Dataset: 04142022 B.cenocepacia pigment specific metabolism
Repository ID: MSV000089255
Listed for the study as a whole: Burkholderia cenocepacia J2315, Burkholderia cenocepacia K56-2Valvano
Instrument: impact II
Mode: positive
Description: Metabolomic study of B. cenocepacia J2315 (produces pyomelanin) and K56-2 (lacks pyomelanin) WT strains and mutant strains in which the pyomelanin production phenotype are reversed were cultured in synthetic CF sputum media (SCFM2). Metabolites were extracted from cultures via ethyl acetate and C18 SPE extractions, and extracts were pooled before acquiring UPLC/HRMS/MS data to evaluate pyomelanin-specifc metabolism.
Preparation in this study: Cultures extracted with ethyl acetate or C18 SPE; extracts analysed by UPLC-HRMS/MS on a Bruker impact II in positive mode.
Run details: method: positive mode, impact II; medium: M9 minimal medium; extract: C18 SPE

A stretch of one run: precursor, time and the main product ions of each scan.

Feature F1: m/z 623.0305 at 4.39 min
{"productMz": [289.9434, 290.9266, 331.9538, 351.9602, 353.9558, 393.9711, 413.9759, 415.9728, 455.9874, 475.9951, 477.9897, 540.0066, 558.0166, 623.0311], "RelativeIntensity": [15, 13, 27, 15, 15, 48, 29, 20, 34, 40, 46, 78, 29, 100]}

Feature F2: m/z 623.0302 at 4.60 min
{"productMz": [269.9365, 289.9429, 331.9532, 351.9594, 393.9700, 413.9766, 415.9708, 455.9863, 475.9947, 477.9886, 540.0056, 541.0091, 558.0174, 623.0305], "RelativeIntensity": [14, 21, 24, 19, 46, 27, 22, 31, 32, 38, 85, 11, 31, 100]}

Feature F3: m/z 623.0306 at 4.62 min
{"productMz": [125.9916, 269.9370, 289.9437, 331.9529, 351.9600, 393.9698, 413.9767, 415.9727, 455.9856, 475.9931, 477.9897, 540.0063, 558.0160, 623.0312], "RelativeIntensity": [10, 10, 17, 24, 16, 37, 21, 19, 22, 30, 40, 74, 27, 100]}

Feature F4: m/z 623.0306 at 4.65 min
{"productMz": [269.9372, 289.9433, 290.9279, 331.9536, 351.9591, 393.9703, 413.9764, 415.9722, 455.9875, 475.9948, 477.9905, 540.0065, 558.0161, 623.0301], "RelativeIntensity": [16, 16, 11, 22, 21, 42, 26, 23, 30, 34, 44, 76, 33, 100]}

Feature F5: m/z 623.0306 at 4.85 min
{"productMz": [269.9360, 289.9423, 290.9271, 331.9534, 351.9595, 393.9702, 413.9774, 415.9717, 455.9873, 475.9928, 477.9894, 540.0068, 558.0159, 623.0316], "RelativeIntensity": [18, 23, 15, 37, 19, 55, 31, 26, 29, 42, 58, 97, 33, 100]}

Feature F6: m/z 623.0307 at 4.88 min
{"productMz": [269.9373, 289.9424, 331.9529, 351.9602, 353.9560, 393.9703, 413.9771, 415.9732, 455.9872, 475.9940, 477.9893, 540.0067, 558.0168, 623.0312], "RelativeIntensity": [22, 27, 34, 29, 17, 43, 35, 30, 32, 40, 60, 100, 37, 94]}

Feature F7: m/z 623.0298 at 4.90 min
{"productMz": [125.9914, 289.9433, 290.9275, 331.9540, 351.9595, 393.9714, 413.9775, 415.9726, 455.9868, 475.9945, 477.9893, 540.0070, 558.0186, 623.0315], "RelativeIntensity": [14, 26, 16, 38, 22, 61, 39, 25, 36, 45, 52, 100, 33, 94]}

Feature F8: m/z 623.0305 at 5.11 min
{"productMz": [269.9358, 289.9428, 331.9529, 351.9595, 353.9555, 393.9703, 413.9758, 415.9737, 455.9867, 475.9938, 477.9895, 540.0060, 558.0173, 623.0316], "RelativeIntensity": [15, 26, 34, 27, 16, 49, 31, 26, 39, 33, 54, 100, 37, 91]}

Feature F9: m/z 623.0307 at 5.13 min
{"productMz": [269.9359, 289.9434, 331.9536, 351.9600, 353.9564, 393.9706, 413.9776, 415.9722, 455.9877, 475.9945, 477.9891, 540.0071, 558.0164, 623.0317], "RelativeIntensity": [24, 22, 35, 28, 18, 59, 34, 25, 35, 43, 58, 100, 39, 99]}

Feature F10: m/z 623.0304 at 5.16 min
{"productMz": [289.9432, 291.9375, 331.9540, 351.9591, 393.9712, 413.9757, 415.9717, 455.9888, 475.9937, 477.9886, 540.0059, 541.0065, 558.0175, 623.0308], "RelativeIntensity": [15, 11, 29, 19, 38, 26, 26, 28, 32, 41, 79, 11, 27, 100]}

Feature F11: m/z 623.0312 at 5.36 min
{"productMz": [269.9370, 289.9432, 331.9533, 351.9603, 393.9705, 413.9763, 415.9719, 455.9877, 457.9828, 475.9930, 477.9903, 540.0062, 558.0172, 623.0322], "RelativeIntensity": [17, 21, 35, 25, 41, 26, 22, 29, 14, 26, 49, 80, 30, 100]}

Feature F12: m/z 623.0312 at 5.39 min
{"productMz": [125.9911, 289.9431, 331.9528, 351.9586, 353.9555, 393.9693, 413.9760, 415.9718, 455.9875, 475.9931, 477.9904, 540.0063, 558.0157, 623.0317], "RelativeIntensity": [13, 20, 30, 18, 12, 41, 23, 21, 25, 33, 45, 86, 33, 100]}

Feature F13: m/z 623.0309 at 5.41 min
{"productMz": [269.9362, 289.9436, 331.9525, 351.9588, 353.9545, 393.9716, 413.9771, 415.9729, 455.9880, 475.9927, 477.9890, 540.0066, 558.0164, 623.0309], "RelativeIntensity": [17, 16, 24, 17, 13, 37, 29, 20, 26, 31, 44, 85, 29, 100]}

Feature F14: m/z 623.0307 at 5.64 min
{"productMz": [125.9902, 289.9432, 331.9531, 351.9600, 393.9703, 413.9756, 415.9727, 455.9875, 457.9849, 475.9951, 477.9902, 540.0062, 558.0176, 623.0320], "RelativeIntensity": [11, 23, 30, 22, 44, 29, 21, 29, 11, 29, 47, 77, 35, 100]}

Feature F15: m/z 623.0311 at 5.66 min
{"productMz": [269.9374, 289.9420, 331.9526, 351.9599, 393.9708, 395.9653, 413.9784, 415.9728, 455.9888, 475.9929, 477.9896, 540.0063, 558.0172, 623.0306], "RelativeIntensity": [12, 15, 25, 16, 43, 10, 23, 20, 29, 39, 43, 71, 29, 100]}

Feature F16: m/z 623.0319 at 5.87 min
{"productMz": [269.9364, 289.9440, 290.9277, 331.9547, 351.9601, 393.9702, 413.9767, 415.9732, 455.9879, 475.9951, 477.9901, 540.0066, 558.0165, 623.0308], "RelativeIntensity": [15, 22, 13, 25, 27, 49, 28, 28, 34, 42, 52, 85, 32, 100]}

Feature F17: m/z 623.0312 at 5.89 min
{"productMz": [125.9912, 269.9363, 289.9421, 331.9539, 351.9607, 393.9701, 413.9763, 415.9727, 455.9881, 475.9940, 477.9895, 540.0070, 558.0192, 623.0314], "RelativeIntensity": [16, 16, 21, 30, 22, 53, 33, 26, 30, 35, 53, 89, 36, 100]}

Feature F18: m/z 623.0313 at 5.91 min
{"productMz": [125.9911, 289.9422, 331.9539, 333.9481, 351.9608, 393.9707, 413.9757, 415.9735, 455.9876, 475.9945, 477.9910, 540.0056, 558.0162, 623.0312], "RelativeIntensity": [18, 23, 33, 15, 22, 54, 31, 27, 30, 33, 58, 93, 27, 100]}

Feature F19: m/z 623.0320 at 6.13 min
{"productMz": [125.9908, 269.9357, 289.9431, 331.9529, 351.9596, 393.9704, 413.9759, 415.9727, 455.9875, 475.9933, 477.9898, 540.0063, 558.0173, 623.0317], "RelativeIntensity": [14, 19, 24, 32, 23, 48, 35, 22, 37, 37, 55, 100, 38, 97]}

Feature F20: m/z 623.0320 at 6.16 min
{"productMz": [125.9913, 269.9352, 289.9425, 331.9543, 351.9600, 393.9709, 413.9765, 415.9721, 455.9881, 475.9937, 477.9897, 540.0074, 558.0165, 623.0309], "RelativeIntensity": [21, 18, 24, 38, 27, 51, 36, 31, 32, 48, 63, 96, 31, 100]}

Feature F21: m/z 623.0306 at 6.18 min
{"productMz": [125.9913, 289.9418, 331.9548, 351.9601, 393.9706, 395.9683, 413.9768, 415.9720, 455.9880, 475.9934, 477.9892, 540.0068, 558.0170, 623.0321], "RelativeIntensity": [12, 13, 26, 17, 37, 9, 24, 24, 25, 26, 39, 72, 31, 100]}

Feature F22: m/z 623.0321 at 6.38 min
{"productMz": [125.9911, 269.9367, 289.9425, 331.9543, 351.9602, 393.9710, 413.9765, 415.9721, 455.9874, 475.9933, 477.9896, 540.0068, 558.0171, 623.0322], "RelativeIntensity": [12, 12, 19, 26, 18, 44, 31, 22, 32, 32, 42, 87, 30, 100]}

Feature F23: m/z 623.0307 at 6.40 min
{"productMz": [125.9910, 289.9437, 290.9268, 331.9538, 351.9611, 393.9704, 413.9769, 415.9734, 455.9893, 475.9937, 477.9899, 540.0060, 558.0167, 623.0306], "RelativeIntensity": [11, 14, 11, 26, 14, 37, 20, 23, 22, 26, 38, 73, 29, 100]}

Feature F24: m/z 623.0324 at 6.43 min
{"productMz": [269.9359, 289.9438, 331.9543, 351.9602, 393.9699, 413.9771, 415.9729, 455.9869, 475.9933, 477.9898, 540.0051, 541.0065, 558.0172, 623.0298], "RelativeIntensity": [14, 17, 26, 19, 48, 27, 17, 26, 26, 52, 85, 14, 32, 100]}

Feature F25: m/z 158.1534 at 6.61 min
{"productMz": [102.0913, 158.1539], "RelativeIntensity": [20, 100]}

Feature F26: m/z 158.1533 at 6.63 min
{"productMz": [102.0910, 158.1537], "RelativeIntensity": [19, 100]}

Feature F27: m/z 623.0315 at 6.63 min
{"productMz": [269.9373, 289.9421, 329.9587, 331.9540, 351.9608, 393.9702, 413.9760, 415.9734, 455.9875, 475.9930, 477.9907, 540.0051, 558.0174, 623.0311], "RelativeIntensity": [10, 16, 10, 21, 17, 39, 27, 25, 33, 34, 45, 80, 23, 100]}

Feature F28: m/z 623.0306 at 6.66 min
{"productMz": [125.9908, 269.9374, 289.9430, 331.9538, 351.9609, 393.9726, 413.9763, 415.9723, 455.9880, 475.9948, 477.9889, 540.0068, 558.0162, 623.0317], "RelativeIntensity": [13, 14, 21, 26, 16, 43, 25, 19, 32, 36, 43, 82, 31, 100]}

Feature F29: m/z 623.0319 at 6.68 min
{"productMz": [125.9912, 289.9430, 331.9537, 351.9598, 373.9655, 393.9699, 413.9770, 415.9712, 455.9871, 475.9945, 477.9893, 540.0058, 558.0148, 623.0307], "RelativeIntensity": [11, 15, 24, 18, 11, 44, 24, 19, 27, 32, 40, 88, 29, 100]}

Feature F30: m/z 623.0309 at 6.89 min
{"productMz": [125.9919, 289.9435, 291.9388, 331.9531, 351.9579, 393.9690, 413.9763, 415.9718, 455.9862, 475.9931, 477.9894, 540.0063, 558.0163, 623.0306], "RelativeIntensity": [13, 19, 16, 26, 18, 41, 30, 21, 31, 38, 50, 83, 33, 100]}

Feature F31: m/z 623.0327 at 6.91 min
{"productMz": [269.9363, 289.9441, 291.9400, 331.9543, 351.9609, 393.9701, 413.9767, 415.9733, 455.9873, 475.9930, 477.9900, 540.0054, 558.0165, 623.0310], "RelativeIntensity": [12, 13, 10, 20, 15, 43, 26, 19, 24, 34, 40, 76, 31, 100]}

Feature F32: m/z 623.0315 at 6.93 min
{"productMz": [125.9915, 269.9373, 289.9422, 331.9536, 351.9599, 393.9707, 413.9759, 415.9724, 455.9883, 475.9914, 477.9890, 540.0064, 558.0173, 623.0316], "RelativeIntensity": [21, 16, 22, 30, 26, 56, 36, 31, 45, 46, 56, 100, 41, 100]}

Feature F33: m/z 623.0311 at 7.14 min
{"productMz": [125.9918, 269.9367, 289.9417, 331.9529, 351.9607, 393.9711, 413.9772, 415.9737, 455.9871, 475.9935, 477.9901, 540.0067, 558.0168, 623.0308], "RelativeIntensity": [14, 13, 19, 27, 15, 48, 22, 21, 25, 36, 46, 74, 34, 100]}

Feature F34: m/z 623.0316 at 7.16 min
{"productMz": [125.9904, 269.9357, 289.9431, 331.9534, 351.9589, 393.9711, 413.9769, 415.9727, 455.9881, 475.9929, 477.9882, 540.0066, 558.0168, 623.0305], "RelativeIntensity": [13, 13, 15, 25, 13, 28, 21, 16, 25, 33, 43, 82, 28, 100]}

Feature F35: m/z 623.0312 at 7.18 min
{"productMz": [269.9368, 289.9436, 290.9274, 331.9540, 351.9598, 393.9704, 413.9775, 415.9729, 455.9870, 475.9939, 477.9903, 540.0073, 558.0163, 623.0316], "RelativeIntensity": [16, 19, 14, 37, 23, 51, 33, 27, 41, 34, 49, 96, 32, 100]}

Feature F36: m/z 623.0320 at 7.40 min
{"productMz": [269.9361, 289.9425, 290.9283, 331.9537, 351.9592, 393.9703, 413.9769, 415.9731, 455.9885, 475.9931, 477.9886, 540.0054, 558.0170, 623.0309], "RelativeIntensity": [12, 16, 10, 22, 18, 37, 23, 21, 29, 32, 37, 71, 25, 100]}

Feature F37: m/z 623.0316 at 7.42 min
{"productMz": [289.9435, 291.9389, 331.9529, 351.9587, 393.9700, 413.9783, 415.9726, 455.9872, 475.9956, 477.9889, 540.0060, 541.0106, 558.0154, 623.0315], "RelativeIntensity": [14, 10, 23, 15, 42, 23, 21, 25, 32, 55, 82, 12, 26, 100]}

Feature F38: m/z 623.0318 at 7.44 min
{"productMz": [269.9362, 289.9431, 291.9375, 331.9536, 351.9612, 393.9695, 413.9774, 415.9721, 455.9887, 475.9931, 477.9900, 540.0066, 558.0154, 623.0319], "RelativeIntensity": [18, 30, 20, 38, 19, 60, 30, 27, 37, 33, 56, 85, 33, 100]}

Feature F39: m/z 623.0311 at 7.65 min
{"productMz": [125.9908, 289.9443, 329.9587, 331.9538, 351.9597, 393.9719, 413.9763, 415.9738, 455.9877, 475.9954, 477.9903, 540.0064, 558.0166, 623.0309], "RelativeIntensity": [14, 14, 10, 26, 13, 42, 20, 20, 32, 26, 40, 79, 26, 100]}

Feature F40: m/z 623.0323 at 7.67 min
{"productMz": [125.9911, 269.9380, 289.9439, 331.9543, 351.9604, 393.9704, 413.9780, 415.9734, 455.9875, 475.9947, 477.9904, 540.0059, 558.0169, 623.0323], "RelativeIntensity": [11, 14, 16, 26, 17, 51, 28, 14, 30, 33, 46, 87, 27, 100]}

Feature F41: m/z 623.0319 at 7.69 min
{"productMz": [125.9913, 269.9356, 289.9423, 331.9541, 351.9625, 393.9699, 413.9767, 415.9711, 455.9865, 475.9941, 477.9889, 540.0061, 558.0163, 623.0312], "RelativeIntensity": [15, 18, 20, 28, 17, 50, 26, 24, 32, 39, 47, 89, 30, 100]}

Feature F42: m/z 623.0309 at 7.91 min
{"productMz": [269.9380, 289.9429, 290.9292, 331.9541, 351.9604, 393.9712, 413.9767, 415.9720, 455.9872, 475.9941, 477.9886, 540.0065, 558.0172, 623.0314], "RelativeIntensity": [11, 18, 11, 31, 18, 30, 33, 20, 31, 29, 47, 80, 26, 100]}

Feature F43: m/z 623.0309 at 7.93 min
{"productMz": [125.9910, 289.9426, 291.9366, 331.9539, 351.9606, 393.9711, 413.9770, 415.9730, 455.9867, 475.9930, 477.9895, 540.0061, 558.0164, 623.0325], "RelativeIntensity": [12, 13, 11, 23, 15, 32, 23, 14, 24, 22, 48, 73, 24, 100]}

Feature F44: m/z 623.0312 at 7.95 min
{"productMz": [125.9914, 269.9376, 289.9435, 331.9537, 351.9608, 393.9708, 413.9768, 415.9719, 455.9869, 475.9935, 477.9903, 540.0069, 558.0173, 623.0314], "RelativeIntensity": [11, 11, 15, 25, 16, 46, 25, 24, 26, 27, 46, 81, 31, 100]}

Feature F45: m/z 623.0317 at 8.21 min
{"productMz": [269.9369, 289.9450, 331.9535, 351.9594, 393.9704, 413.9771, 415.9739, 455.9871, 475.9925, 477.9899, 540.0067, 541.0089, 558.0186, 623.0323], "RelativeIntensity": [13, 18, 29, 26, 43, 27, 23, 33, 29, 36, 76, 12, 30, 100]}

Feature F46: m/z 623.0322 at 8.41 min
{"productMz": [125.9917, 269.9360, 289.9425, 331.9535, 351.9602, 393.9706, 413.9772, 415.9726, 455.9875, 475.9937, 477.9906, 540.0059, 558.0179, 623.0316], "RelativeIntensity": [12, 11, 13, 25, 16, 39, 25, 22, 29, 31, 41, 78, 37, 100]}

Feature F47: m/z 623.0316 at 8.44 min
{"productMz": [125.9915, 289.9427, 331.9541, 351.9601, 353.9568, 393.9720, 413.9756, 415.9706, 455.9867, 475.9939, 477.9901, 540.0071, 558.0173, 623.0322], "RelativeIntensity": [10, 15, 22, 15, 11, 40, 21, 23, 26, 31, 37, 83, 30, 100]}

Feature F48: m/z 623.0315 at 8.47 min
{"productMz": [125.9910, 269.9374, 331.9533, 351.9592, 393.9711, 413.9774, 415.9713, 455.9869, 475.9928, 477.9895, 540.0067, 541.0061, 558.0167, 623.0316], "RelativeIntensity": [13, 12, 24, 17, 33, 23, 21, 24, 32, 41, 89, 12, 32, 100]}

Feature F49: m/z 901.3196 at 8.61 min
{"productMz": [331.1290, 377.0916, 387.1926, 388.1959, 395.1025, 396.1066, 433.1541, 451.1637, 452.1667, 901.3192], "RelativeIntensity": [14, 5, 21, 5, 32, 6, 12, 100, 19, 23]}

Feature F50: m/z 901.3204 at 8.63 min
{"productMz": [331.1296, 377.0914, 387.1925, 388.1968, 395.1012, 396.1052, 433.1539, 451.1637, 452.1680, 901.3173], "RelativeIntensity": [16, 6, 21, 4, 31, 5, 14, 100, 20, 29]}

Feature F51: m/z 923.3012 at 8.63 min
{"productMz": [473.1455, 474.1500, 923.3016], "RelativeIntensity": [100, 18, 28]}

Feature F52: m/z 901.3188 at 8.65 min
{"productMz": [331.1310, 377.0905, 387.1937, 395.1013, 433.1537, 451.1647, 452.1675, 453.1687, 901.3204], "RelativeIntensity": [14, 7, 25, 31, 17, 100, 20, 4, 23]}

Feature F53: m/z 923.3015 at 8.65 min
{"productMz": [473.1463, 474.1502, 923.3030], "RelativeIntensity": [100, 18, 29]}

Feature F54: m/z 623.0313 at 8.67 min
{"productMz": [125.9915, 289.9416, 331.9541, 351.9601, 393.9700, 413.9766, 415.9728, 455.9874, 475.9942, 477.9891, 540.0063, 541.0084, 558.0167, 623.0309], "RelativeIntensity": [15, 25, 31, 23, 50, 32, 25, 34, 35, 60, 95, 15, 34, 100]}

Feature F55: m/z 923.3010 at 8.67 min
{"productMz": [409.1740, 473.1465, 474.1492, 923.3007], "RelativeIntensity": [5, 100, 18, 29]}

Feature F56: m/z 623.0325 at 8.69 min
{"productMz": [125.9916, 269.9362, 289.9426, 331.9541, 351.9618, 393.9706, 413.9784, 415.9728, 455.9881, 475.9940, 477.9912, 540.0066, 558.0180, 623.0311], "RelativeIntensity": [17, 22, 19, 39, 23, 55, 29, 29, 28, 43, 51, 97, 33, 100]}

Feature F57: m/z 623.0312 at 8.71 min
{"productMz": [269.9350, 289.9428, 290.9271, 331.9545, 351.9594, 393.9707, 413.9774, 415.9725, 455.9879, 475.9942, 477.9893, 540.0071, 558.0175, 623.0310], "RelativeIntensity": [19, 22, 16, 32, 22, 55, 34, 26, 32, 39, 56, 76, 40, 100]}

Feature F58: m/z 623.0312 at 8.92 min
{"productMz": [269.9360, 289.9424, 290.9267, 329.9589, 331.9538, 393.9726, 413.9792, 415.9708, 455.9876, 475.9941, 477.9903, 540.0073, 558.0169, 623.0312], "RelativeIntensity": [14, 16, 13, 12, 34, 40, 23, 21, 25, 35, 43, 76, 29, 100]}

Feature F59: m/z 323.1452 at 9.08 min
{"productMz": [81.0693, 93.0696, 109.0646, 165.1267, 251.1251, 261.2210, 289.2151, 307.2255, 323.1454], "RelativeIntensity": [2, 2, 4, 4, 3, 3, 10, 20, 100]}

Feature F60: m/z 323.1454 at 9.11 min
{"productMz": [95.0857, 109.0644, 121.1001, 165.1271, 251.1257, 261.2202, 289.2155, 307.2259, 323.1459], "RelativeIntensity": [1, 3, 1, 4, 2, 2, 9, 18, 100]}

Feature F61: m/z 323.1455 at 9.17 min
{"productMz": [107.0852, 109.0646, 165.1264, 251.1251, 289.2158, 307.2260, 323.1462], "RelativeIntensity": [2, 2, 3, 4, 5, 11, 100]}

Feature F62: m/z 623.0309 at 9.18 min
{"productMz": [269.9359, 289.9425, 331.9534, 351.9593, 393.9702, 413.9774, 415.9716, 455.9873, 475.9940, 477.9892, 540.0065, 558.0153, 621.4184, 623.0303], "RelativeIntensity": [10, 14, 20, 16, 43, 22, 18, 29, 30, 44, 80, 31, 49, 100]}

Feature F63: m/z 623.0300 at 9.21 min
{"productMz": [269.9356, 289.9434, 331.9545, 351.9603, 393.9705, 413.9772, 415.9733, 455.9883, 475.9932, 477.9903, 540.0076, 558.0173, 621.4182, 623.0312], "RelativeIntensity": [14, 15, 23, 19, 47, 25, 20, 28, 25, 35, 69, 31, 74, 100]}

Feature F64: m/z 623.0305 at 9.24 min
{"productMz": [269.9360, 289.9428, 331.9535, 351.9601, 393.9699, 413.9765, 415.9714, 455.9869, 475.9940, 477.9899, 540.0067, 558.0163, 621.4185, 623.0325], "RelativeIntensity": [12, 19, 23, 22, 36, 18, 13, 26, 22, 43, 62, 29, 93, 100]}

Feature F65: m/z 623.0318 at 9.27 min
{"productMz": [289.9430, 290.9269, 331.9531, 351.9598, 393.9698, 413.9753, 415.9731, 455.9876, 475.9941, 477.9890, 540.0067, 558.0181, 621.4177, 623.0311], "RelativeIntensity": [13, 11, 20, 16, 32, 20, 17, 23, 25, 30, 56, 24, 100, 78]}

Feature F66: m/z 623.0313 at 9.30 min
{"productMz": [269.9362, 289.9436, 331.9549, 351.9611, 393.9702, 413.9760, 415.9744, 455.9873, 475.9920, 477.9888, 540.0064, 558.0176, 621.4178, 623.0307], "RelativeIntensity": [14, 15, 22, 18, 36, 23, 22, 23, 28, 36, 72, 33, 100, 97]}

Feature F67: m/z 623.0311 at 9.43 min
{"productMz": [289.9432, 331.9518, 351.9595, 393.9703, 398.2405, 413.9769, 415.9721, 455.9881, 475.9930, 477.9891, 540.0065, 558.0169, 621.4183, 623.0321], "RelativeIntensity": [15, 27, 15, 47, 15, 28, 22, 25, 30, 51, 79, 33, 32, 100]}

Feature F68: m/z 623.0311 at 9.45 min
{"productMz": [289.9431, 331.9539, 393.9703, 398.2419, 413.9757, 415.9705, 455.9879, 475.9935, 477.9895, 540.0056, 541.0069, 558.0159, 621.4164, 623.0306], "RelativeIntensity": [21, 34, 42, 15, 24, 26, 23, 24, 37, 84, 13, 32, 27, 100]}

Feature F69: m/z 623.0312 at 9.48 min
{"productMz": [290.9277, 331.9533, 351.9590, 393.9705, 413.9759, 415.9725, 455.9864, 475.9913, 477.9900, 540.0063, 541.0106, 558.0158, 621.4169, 623.0306], "RelativeIntensity": [12, 27, 15, 33, 23, 21, 26, 34, 41, 77, 13, 25, 20, 100]}

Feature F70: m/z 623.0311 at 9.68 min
{"productMz": [125.9904, 289.9428, 331.9522, 351.9599, 353.9561, 393.9703, 413.9766, 415.9730, 455.9879, 475.9943, 477.9890, 540.0063, 558.0184, 623.0314], "RelativeIntensity": [18, 31, 37, 30, 15, 63, 36, 26, 35, 43, 56, 100, 30, 92]}

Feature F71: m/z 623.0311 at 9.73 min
{"productMz": [125.9921, 289.9427, 329.9569, 331.9535, 351.9607, 393.9706, 413.9776, 415.9726, 455.9871, 475.9941, 477.9885, 540.0047, 558.0154, 623.0318], "RelativeIntensity": [17, 21, 15, 34, 19, 45, 29, 27, 39, 40, 52, 89, 34, 100]}

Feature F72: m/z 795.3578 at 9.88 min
{"productMz": [409.1741, 410.1777, 795.3606], "RelativeIntensity": [100, 20, 13]}

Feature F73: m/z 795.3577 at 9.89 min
{"productMz": [409.1738, 410.1780, 795.3595], "RelativeIntensity": [100, 18, 12]}

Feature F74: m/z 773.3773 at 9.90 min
{"productMz": [175.0152, 231.0769, 275.0676, 331.1302, 332.1338, 387.1919, 388.1954, 773.3752], "RelativeIntensity": [12, 8, 5, 100, 15, 95, 17, 5]}

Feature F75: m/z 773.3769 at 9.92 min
{"productMz": [175.0146, 231.0775, 275.0678, 331.1299, 332.1342, 387.1925, 388.1954], "RelativeIntensity": [12, 9, 7, 100, 16, 76, 14]}

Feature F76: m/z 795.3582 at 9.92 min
{"productMz": [409.1740, 410.1776, 795.3560], "RelativeIntensity": [100, 18, 13]}

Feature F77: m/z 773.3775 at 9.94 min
{"productMz": [175.0153, 231.0780, 275.0678, 331.1301, 332.1333, 387.1926, 388.1959], "RelativeIntensity": [14, 9, 8, 100, 14, 72, 13]}

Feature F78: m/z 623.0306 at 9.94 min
{"productMz": [269.9366, 289.9431, 290.9257, 331.9527, 351.9613, 393.9704, 413.9772, 415.9743, 455.9868, 475.9942, 477.9893, 540.0053, 558.0165, 623.0309], "RelativeIntensity": [13, 13, 13, 27, 14, 36, 24, 22, 31, 24, 43, 77, 30, 100]}

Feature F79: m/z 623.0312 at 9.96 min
{"productMz": [125.9914, 269.9362, 289.9431, 331.9537, 351.9589, 393.9707, 413.9774, 415.9714, 455.9870, 475.9927, 477.9891, 540.0061, 558.0165, 623.0323], "RelativeIntensity": [15, 15, 19, 30, 22, 45, 28, 20, 25, 28, 57, 90, 37, 100]}

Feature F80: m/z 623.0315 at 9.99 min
{"productMz": [269.9359, 289.9434, 331.9534, 351.9605, 373.9613, 393.9696, 413.9757, 415.9727, 455.9875, 475.9926, 477.9894, 540.0070, 558.0157, 623.0312], "RelativeIntensity": [14, 17, 29, 21, 15, 44, 27, 23, 37, 37, 45, 86, 33, 100]}

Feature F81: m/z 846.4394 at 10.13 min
{"productMz": [119.0852, 120.0877, 129.0539, 135.0800, 136.0841, 147.0647, 281.1380, 415.2105, 416.2139, 432.2362, 433.2413, 437.1931], "RelativeIntensity": [100, 9, 5, 34, 4, 5, 12, 46, 13, 20, 5, 19]}

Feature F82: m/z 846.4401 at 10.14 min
{"productMz": [119.0851, 120.0889, 129.0540, 135.0799, 281.1376, 415.2118, 416.2145, 432.2366, 433.2426, 437.1929], "RelativeIntensity": [100, 9, 6, 34, 12, 59, 11, 20, 4, 22]}

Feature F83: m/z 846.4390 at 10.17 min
{"productMz": [119.0850, 120.0885, 129.0542, 135.0797, 147.0644, 281.1377, 415.2108, 416.2135, 432.2375, 433.2423, 437.1926], "RelativeIntensity": [100, 7, 5, 35, 5, 10, 54, 12, 22, 5, 20]}

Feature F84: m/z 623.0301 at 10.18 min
{"productMz": [125.9909, 269.9370, 289.9441, 331.9534, 351.9591, 393.9703, 413.9761, 415.9714, 455.9876, 475.9944, 477.9897, 540.0067, 558.0172, 623.0308], "RelativeIntensity": [15, 16, 19, 31, 21, 47, 26, 27, 34, 33, 50, 100, 27, 85]}

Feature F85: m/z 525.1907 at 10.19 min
{"productMz": [96.0801, 105.0691, 139.1347, 140.1417, 274.0898, 275.0916, 276.0874], "RelativeIntensity": [5, 5, 52, 16, 100, 9, 8]}

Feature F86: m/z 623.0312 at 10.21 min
{"productMz": [269.9379, 289.9434, 331.9536, 351.9606, 393.9697, 413.9770, 415.9713, 455.9884, 475.9922, 477.9909, 540.0053, 541.0086, 558.0172, 623.0316], "RelativeIntensity": [11, 19, 29, 21, 45, 25, 24, 32, 32, 44, 80, 12, 28, 100]}

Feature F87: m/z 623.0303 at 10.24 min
{"productMz": [125.9906, 289.9436, 331.9542, 351.9596, 393.9702, 413.9761, 415.9735, 455.9871, 475.9944, 477.9903, 540.0073, 541.0088, 558.0171, 623.0309], "RelativeIntensity": [12, 18, 24, 15, 36, 23, 18, 25, 35, 42, 73, 12, 26, 100]}

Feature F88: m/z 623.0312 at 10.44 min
{"productMz": [125.9910, 269.9363, 289.9427, 331.9533, 351.9592, 393.9707, 413.9768, 415.9727, 455.9870, 475.9940, 477.9889, 540.0071, 558.0183, 623.0315], "RelativeIntensity": [17, 19, 21, 36, 25, 49, 37, 27, 39, 43, 46, 100, 33, 95]}

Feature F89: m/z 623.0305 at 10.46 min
{"productMz": [125.9910, 269.9358, 289.9420, 331.9531, 351.9587, 393.9702, 413.9775, 415.9725, 455.9876, 475.9941, 477.9896, 540.0073, 558.0170, 623.0319], "RelativeIntensity": [17, 17, 26, 36, 26, 58, 33, 27, 37, 39, 59, 100, 35, 97]}

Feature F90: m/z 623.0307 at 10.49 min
{"productMz": [289.9430, 290.9276, 311.9465, 331.9539, 351.9592, 393.9706, 413.9772, 415.9724, 455.9878, 475.9926, 477.9895, 540.0056, 558.0164, 623.0314], "RelativeIntensity": [16, 11, 11, 23, 20, 35, 26, 20, 26, 35, 45, 75, 33, 100]}

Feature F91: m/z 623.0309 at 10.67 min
{"productMz": [269.9364, 289.9430, 313.1826, 331.9531, 351.9602, 393.9700, 413.9766, 415.9725, 455.9872, 475.9934, 477.9895, 540.0059, 558.0173, 623.0311], "RelativeIntensity": [11, 16, 19, 26, 17, 38, 27, 20, 30, 35, 44, 82, 27, 100]}
